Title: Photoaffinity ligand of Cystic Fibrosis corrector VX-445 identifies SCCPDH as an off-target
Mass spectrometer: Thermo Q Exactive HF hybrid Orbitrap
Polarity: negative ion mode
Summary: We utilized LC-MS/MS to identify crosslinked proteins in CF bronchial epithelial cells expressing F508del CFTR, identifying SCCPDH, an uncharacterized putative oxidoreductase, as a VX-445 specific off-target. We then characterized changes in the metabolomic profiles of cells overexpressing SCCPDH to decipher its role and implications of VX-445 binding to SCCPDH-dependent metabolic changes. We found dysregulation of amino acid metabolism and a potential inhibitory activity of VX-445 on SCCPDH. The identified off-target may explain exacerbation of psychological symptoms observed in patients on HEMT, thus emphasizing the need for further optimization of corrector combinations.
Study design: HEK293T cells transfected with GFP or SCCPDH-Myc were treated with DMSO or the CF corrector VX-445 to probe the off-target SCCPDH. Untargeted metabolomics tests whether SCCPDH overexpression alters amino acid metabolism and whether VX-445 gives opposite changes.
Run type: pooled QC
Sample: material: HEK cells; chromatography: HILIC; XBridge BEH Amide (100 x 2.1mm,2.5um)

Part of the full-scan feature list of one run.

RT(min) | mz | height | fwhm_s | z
3.63 | 106.041 | 3.7e4 | 1 | -
3.67 | 173.045 | 6.9e4 | 7 | -
3.70 | 146.965 | 4.2e4 | 22 | -
3.77 | 307.112 | 4.8e4 | 11 | 1
3.82 | 116.035 | 3.4e4 | 5 | -
3.82 | 106.041 | 8.1e4 | 1 | -
3.84 | 201.038 | 1.8e5 | 19 | -
3.84 | 224.999 | 3.5e4 | 36 | -
3.84 | 245.114 | 2.8e4 | 6 | -
3.85 | 174.001 | 1.1e5 | 15 | -
3.85 | 157.011 | 1.5e5 | 19 | -
3.85 | 257.089 | 2.4e4 | 9 | -
3.86 | 194.103 | 1.5e5 | 11 | -
3.86 | 326.903 | 2.7e4 | 10 | -
3.87 | 180.973 | 2.8e4 | 11 | -
3.88 | 162.982 | 3.8e4 | 18 | -
3.88 | 347.121 | 3.0e4 | 8 | -
3.88 | 212.998 | 2.5e4 | 6 | -
3.88 | 189.931 | 2.8e4 | 19 | -
3.89 | 190.928 | 1.8e5 | 26 | -
3.89 | 94.981 | 8.6e4 | 10 | -
3.89 | 240.911 | 2.5e4 | 15 | -
3.89 | 129.975 | 2.4e4 | 19 | -
3.89 | 132.990 | 2.5e4 | 22 | -
3.90 | 106.041 | 1.1e5 | 1 | -
3.90 | 146.938 | 1.1e5 | 28 | -
3.90 | 152.996 | 5.3e4 | 21 | -
3.91 | 144.041 | 5.8e4 | 19 | -
3.91 | 202.993 | 3.1e4 | 20 | -
3.91 | 136.862 | 1.1e5 | 18 | -
3.91 | 192.928 | 4.2e4 | 35 | -
3.91 | 174.998 | 2.9e4 | 17 | -
3.91 | 186.922 | 2.6e4 | 16 | -
3.92 | 212.998 | 2.8e4 | 3 | -
3.92 | 162.998 | 3.9e4 | 21 | -
3.93 | 337.029 | 4.3e4 | 19 | -
3.93 | 175.024 | 2.8e4 | 5 | -
3.93 | 187.047 | 2.7e4 | 19 | -
3.93 | 215.023 | 1.5e5 | 12 | -
3.93 | 128.996 | 4.3e4 | 19 | -
3.93 | 146.923 | 3.3e4 | 46 | -
3.94 | 134.864 | 1.9e5 | 44 | -
3.94 | 286.996 | 3.4e4 | 22 | -
3.94 | 115.020 | 2.8e4 | 16 | -
3.94 | 170.987 | 7.1e4 | 25 | -
3.94 | 209.004 | 6.4e4 | 19 | -
3.94 | 171.007 | 2.6e4 | 19 | -
3.94 | 120.990 | 2.3e4 | 19 | -
3.95 | 106.041 | 7.9e4 | 1 | -
3.95 | 219.068 | 5.4e4 | 10 | -
3.95 | 299.016 | 2.3e4 | 19 | -
3.95 | 92.996 | 1.4e5 | 21 | -
3.96 | 134.865 | 1.2e5 | 22 | -
3.96 | 241.010 | 7.5e4 | 19 | -
3.96 | 144.029 | 3.1e4 | 6 | -
3.96 | 335.013 | 2.9e4 | 20 | -
3.96 | 136.861 | 2.7e4 | 17 | -
3.96 | 501.036 | 2.5e4 | 19 | -
3.96 | 273.017 | 6.1e4 | 20 | -
3.96 | 133.050 | 2.9e4 | 15 | -
3.97 | 139.984 | 1.7e5 | 12 | -
3.97 | 208.072 | 7.0e4 | 17 | -
3.97 | 186.998 | 3.4e4 | 19 | -
3.97 | 145.050 | 3.2e4 | 17 | -
3.97 | 255.026 | 3.1e4 | 17 | -
3.97 | 102.949 | 3.0e4 | 22 | -
3.97 | 331.002 | 2.7e4 | 20 | -
3.97 | 248.999 | 2.4e4 | 21 | -
3.97 | 144.991 | 7.6e4 | 19 | -
3.97 | 368.999 | 4.3e4 | 26 | -
3.97 | 98.907 | 3.8e4 | 15 | -
3.97 | 236.999 | 2.6e4 | 21 | -
3.98 | 235.926 | 4.7e4 | 79 | -
3.98 | 159.007 | 3.0e4 | 17 | -
3.98 | 142.992 | 3.0e4 | 17 | -
3.98 | 141.016 | 2.4e4 | 10 | -
3.98 | 230.989 | 2.4e4 | 7 | -
3.98 | 205.009 | 2.9e4 | 20 | -
3.99 | 167.055 | 1.2e5 | 11 | -
3.99 | 283.021 | 2.3e4 | 17 | -
3.99 | 305.023 | 4.2e4 | 19 | -
3.99 | 188.092 | 4.0e4 | 7 | -
3.99 | 214.152 | 2.6e4 | 14 | -
3.99 | 212.998 | 2.3e4 | 2 | -
4.00 | 144.102 | 6.2e4 | 7 | -
4.00 | 107.025 | 5.0e4 | 20 | -
4.00 | 223.020 | 3.7e4 | 17 | -
4.00 | 140.985 | 2.9e4 | 21 | -
4.00 | 102.056 | 2.8e4 | 5 | -
4.00 | 254.990 | 2.7e4 | 19 | -
4.00 | 317.007 | 2.9e4 | 16 | -
4.00 | 235.000 | 2.5e4 | 21 | -
4.00 | 397.030 | 2.4e4 | 18 | -
4.01 | 258.059 | 2.7e4 | 5 | -
4.01 | 262.130 | 5.1e4 | 7 | -
4.01 | 191.013 | 3.0e4 | 17 | -
4.02 | 330.117 | 2.7e4 | 8 | -
4.02 | 419.032 | 3.0e4 | 21 | -
4.02 | 197.003 | 2.4e4 | 19 | -
4.02 | 73.029 | 3.8e4 | 8 | -
